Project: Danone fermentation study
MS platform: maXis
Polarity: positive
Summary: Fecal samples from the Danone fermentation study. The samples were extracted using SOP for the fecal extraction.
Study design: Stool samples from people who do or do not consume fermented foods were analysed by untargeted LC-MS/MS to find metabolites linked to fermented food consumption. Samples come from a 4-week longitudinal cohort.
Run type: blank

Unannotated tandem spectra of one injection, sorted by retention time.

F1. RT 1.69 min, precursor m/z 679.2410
S over 30%: 337.1035	365.1357. M 10 to 30%: 366.1408. W up to 10%: 173.1130	193.0333	281.0334	285.0736	338.1089	367.2423	407.0975	415.0718	437.3387	464.1845	521.5704	538.2249	594.9965	626.9483.

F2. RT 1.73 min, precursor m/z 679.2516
S over 30%: 337.1036	365.1387. M 10 to 30%: 338.1137	366.1432. W up to 10%: 105.0325	337.0272	338.6794	365.0946	366.0558	396.9496	588.0110	654.8553.

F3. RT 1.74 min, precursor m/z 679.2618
S over 30%: 337.1053	365.1363. M 10 to 30%: 338.1067	366.1398	367.1414. W up to 10%: 141.0609	201.0400	267.0541	310.0499	339.1076	365.0792	368.3975	442.8892	575.3892	588.0028	628.8652	654.0695.

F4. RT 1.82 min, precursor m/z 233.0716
S over 30%: 105.0308	144.9969	154.9969	160.9924	164.9145	165.0312	197.0120	198.0151	200.8721	207.0520	215.0262	215.0629	218.0680	219.0018. M 10 to 30%: 104.9954	191.0592	209.0675.

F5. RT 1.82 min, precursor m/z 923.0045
S over 30%: 677.9742	789.9957	923.0140. M 10 to 30%: 247.9350	433.9472	565.9629. W up to 10%: 173.9935	175.9874	210.9173	229.9058	229.9225	246.9185	250.9109	259.9453	299.9281	317.9362	319.9276	321.9265	330.9606	341.9339	359.9435	362.9229	413.9381	431.9497	451.9591	453.9473	454.9384	516.8901	543.9603	545.9599	566.9549	583.9736	675.9736	678.9863	790.9844	807.9936.

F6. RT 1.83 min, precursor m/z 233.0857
S over 30%: 105.0335	197.9376	209.0590	215.0284	218.0689	221.0775	226.9671. M 10 to 30%: 95.0571	146.0108	160.9905	161.0563	181.0417	192.9834	200.0578	210.0561	214.9784.

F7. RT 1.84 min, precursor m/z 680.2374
S over 30%: 337.1037	365.1321	366.1389. M 10 to 30%: 338.1090. W up to 10%: 105.0326	136.9284	141.0069	194.9619	235.0809	243.1015	339.1185	367.1423	369.2831	416.8429	431.8178	442.0914	448.0988	455.1661	457.3632	459.9082	482.0322	506.9949	508.4402	537.2573	550.7497	575.4910	589.4139	598.3257	614.8601	637.5515	641.8345	655.6789.

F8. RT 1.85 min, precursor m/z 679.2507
S over 30%: 337.1060	365.1348	366.1382. W up to 10%: 83.0234	214.9467	264.9983	338.1006	342.8549	366.1009	380.8781	446.9431	510.4022	575.4343	581.5452	618.1760	638.8127	677.0563.

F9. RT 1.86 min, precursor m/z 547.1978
S over 30%: 337.1027. M 10 to 30%: 233.0781	338.1070. W up to 10%: 98.9863	105.0370	115.9599	126.0391	145.0788	149.0551	233.1188	234.0914	287.3127	336.9957	337.0407	339.1128	360.3293	394.9975	396.9954	399.0845	400.0342	405.0236	454.9349	467.9956	489.0760	489.1247	496.9932	500.8982	501.3405	503.1589	508.4482	527.4339.

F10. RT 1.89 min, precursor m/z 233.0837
S over 30%: 105.0324	106.9612	126.0564	131.0806	178.9353	196.1713	197.0153	209.0341	209.0646	210.9343	214.9924	215.0215	215.1431	218.0720	223.0809.

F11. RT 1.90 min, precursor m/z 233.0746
S over 30%: 233.0782. M 10 to 30%: 105.0313	161.0017. W up to 10%: 167.9586	168.9260	170.0377	170.9155	179.0053	190.9619	193.0027	197.0144	209.0632	215.0244	215.0911	218.0726.

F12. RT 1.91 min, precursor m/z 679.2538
S over 30%: 337.1069	365.1359. M 10 to 30%: 338.1095	366.1367	367.1440. W up to 10%: 260.0764	270.2654	314.8465	317.8433	336.7409	339.1017	340.1203	359.3166	365.0718	366.1092	367.3581	390.9359	398.9336	409.0370	412.8441	448.7940	467.0394	470.9385	502.8092	503.9952	517.9886	519.9117	543.8563	557.9420	562.8723	594.9708	595.0243	596.7606	606.0855	607.0738	637.3275.

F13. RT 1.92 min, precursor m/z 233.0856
S over 30%: 105.0360	170.9246	196.9460	200.0567. M 10 to 30%: 106.0366	165.9841	168.9250	177.9973	179.0043	182.1993	183.0196	195.0072	197.0101	208.9590	209.0608	214.0784	215.0199	219.9912	223.0852	224.0103	228.9586.

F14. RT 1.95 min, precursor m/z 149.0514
S over 30%: 105.0342. M 10 to 30%: 135.1058. W up to 10%: 106.0348	130.0057	134.0956	140.9486.

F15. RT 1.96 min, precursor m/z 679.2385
S over 30%: 337.1046	365.1358. M 10 to 30%: 366.1394. W up to 10%: 338.1089	339.8532	363.1707	365.0589	367.1336	386.9799	508.4733.

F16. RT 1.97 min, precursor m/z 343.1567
S over 30%: 163.0740. M 10 to 30%: 105.0343	164.0805. W up to 10%: 77.0342	97.0640	99.9865	147.0868	162.8916	181.0369	213.9996	216.9111	223.9952	247.0783	266.8278	285.0538.

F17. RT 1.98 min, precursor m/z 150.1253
S over 30%: 105.0329	150.1272. M 10 to 30%: 135.1053. W up to 10%: 102.9640	122.0203	124.0245	130.9649	134.0972	138.0645.

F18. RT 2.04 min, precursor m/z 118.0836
S over 30%: 118.0858. M 10 to 30%: 93.0350. W up to 10%: 76.9265	86.0248	104.9367.

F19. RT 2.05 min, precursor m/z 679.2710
S over 30%: 337.1031	365.1356. M 10 to 30%: 338.1057	366.1399. W up to 10%: 83.0220	206.9197	457.9281.

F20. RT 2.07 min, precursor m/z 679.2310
S over 30%: 337.1070	365.1363. M 10 to 30%: 366.1412. W up to 10%: 323.8443	337.0440	338.1054	339.1120	365.6523	366.0960	367.1573	432.9051	489.4933	542.5287	589.5510.

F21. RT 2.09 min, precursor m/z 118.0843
S over 30%: 118.0868. M 10 to 30%: 76.9337. W up to 10%: 75.0551	94.9426.

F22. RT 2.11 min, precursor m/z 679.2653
S over 30%: 337.1063	365.1361. M 10 to 30%: 366.1368. W up to 10%: 157.0876	193.8901	232.9945	327.9095	338.1195	343.1038	365.2118	616.2269.

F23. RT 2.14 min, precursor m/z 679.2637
S over 30%: 337.1023	365.1365. M 10 to 30%: 366.1420. W up to 10%: 338.1024	628.5012.

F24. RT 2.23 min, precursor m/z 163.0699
S over 30%: 105.0338. M 10 to 30%: 84.9631	140.0360. W up to 10%: 102.1008	105.9496	114.9575	121.9730	139.9868	146.9923.

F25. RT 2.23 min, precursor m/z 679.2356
S over 30%: 337.1058	365.1353	366.1362. M 10 to 30%: 338.1073. W up to 10%: 149.0472	243.0998	254.9662	263.0773	316.0531	365.0854	365.2720	366.0752	458.9865	468.9589	471.8000	473.3369	476.9330	529.3860	542.8186	554.3900	557.9352	568.2336	590.2828	591.7969	618.4673	628.6388	629.0420	661.3915.

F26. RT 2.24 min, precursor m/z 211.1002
S over 30%: 105.0347	149.0590. M 10 to 30%: 172.0024. W up to 10%: 83.0835	89.0589	123.0433	150.0635	171.0470	171.1053	177.1175	188.9707	192.1368	197.0454	204.9646	207.0223.

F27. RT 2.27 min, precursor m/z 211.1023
S over 30%: 149.0587. M 10 to 30%: 105.0362	150.0617. W up to 10%: 106.0357	116.0053	123.0451	125.9761	151.1137	152.9307	156.9709	175.0930	193.9895	200.0562.

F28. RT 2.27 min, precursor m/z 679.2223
S over 30%: 337.1081	365.1365. M 10 to 30%: 366.1356. W up to 10%: 254.1193	337.0509	338.1071	339.1181	367.1447	393.0186	407.9911	495.0182	511.9995	561.2242	574.8511	582.0651	607.5314	658.7510.

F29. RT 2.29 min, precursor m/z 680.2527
S over 30%: 337.1079	365.1349	366.1431. M 10 to 30%: 338.1139. W up to 10%: 156.1310	442.0803	484.7043	541.9689	549.5112.

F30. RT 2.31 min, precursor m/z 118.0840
S over 30%: 118.0860. W up to 10%: 81.0340.

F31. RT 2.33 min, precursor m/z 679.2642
S over 30%: 337.1033	365.1354. M 10 to 30%: 338.1106	366.1390. W up to 10%: 150.0631	197.0063	353.9446	363.0272	364.3175	365.2598	365.4451	383.1519	424.7446	438.9720	468.9767	600.8384	624.9419	651.5700.

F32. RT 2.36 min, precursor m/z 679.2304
S over 30%: 337.1042	365.1368. M 10 to 30%: 338.1009	366.1410. W up to 10%: 243.0993	365.0811	452.8614	499.3646	555.1471	636.0219.

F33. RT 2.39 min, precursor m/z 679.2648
S over 30%: 337.1050	365.1361. M 10 to 30%: 366.1385. W up to 10%: 119.0917	280.8858	337.9257	338.1060	365.0979	550.8712	635.3137.

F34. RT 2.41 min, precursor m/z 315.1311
S over 30%: 149.0600. M 10 to 30%: 105.0339	150.0630.

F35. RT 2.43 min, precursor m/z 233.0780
S over 30%: 233.0762. M 10 to 30%: 215.0192. W up to 10%: 106.0380	125.9871	155.0713	160.9960	161.0923	175.0327	179.0026	192.9492	197.0118	198.9789	209.0665	214.1460	217.9587	218.0777.

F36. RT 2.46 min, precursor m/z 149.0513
S over 30%: 105.0340. M 10 to 30%: 75.8846	92.9484	105.0159	106.0368	131.9993	134.0949. W up to 10%: 77.0322	91.0550	122.0918.

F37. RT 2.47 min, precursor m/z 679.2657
S over 30%: 337.1025	365.1369. M 10 to 30%: 338.1051	339.1148	365.0852	366.1341. W up to 10%: 105.0333	249.9913	261.1215	338.0634	359.9577	368.1591	369.4431	374.0760	446.9803	473.3730	529.1153	540.6723	569.9473	589.0302	591.9464	607.0491	621.3130	652.0622	655.0475.

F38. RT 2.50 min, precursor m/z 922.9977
S over 30%: 677.9792	789.9902. M 10 to 30%: 232.9197	245.9385	246.9225	247.9299	319.9335	320.9221	321.9273	411.9438	431.9516	433.9402	453.9494	454.9389	543.9636	545.9542	565.9604	657.9584	678.9812. W up to 10%: 250.9119	254.9695	256.9701	308.9677	317.9338	337.9341	339.9295	360.9451	389.9459	546.9642	566.9523	570.9574	605.1758	677.8189	723.7709	789.8987	808.0111.

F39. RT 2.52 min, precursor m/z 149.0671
S over 30%: 105.0322. M 10 to 30%: 96.1049	106.0405	125.9614. W up to 10%: 132.0078	134.0944.

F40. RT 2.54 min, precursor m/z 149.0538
S over 30%: 105.0332. M 10 to 30%: 135.1002	135.1609. W up to 10%: 106.0370	120.0260	132.0102	134.0927.
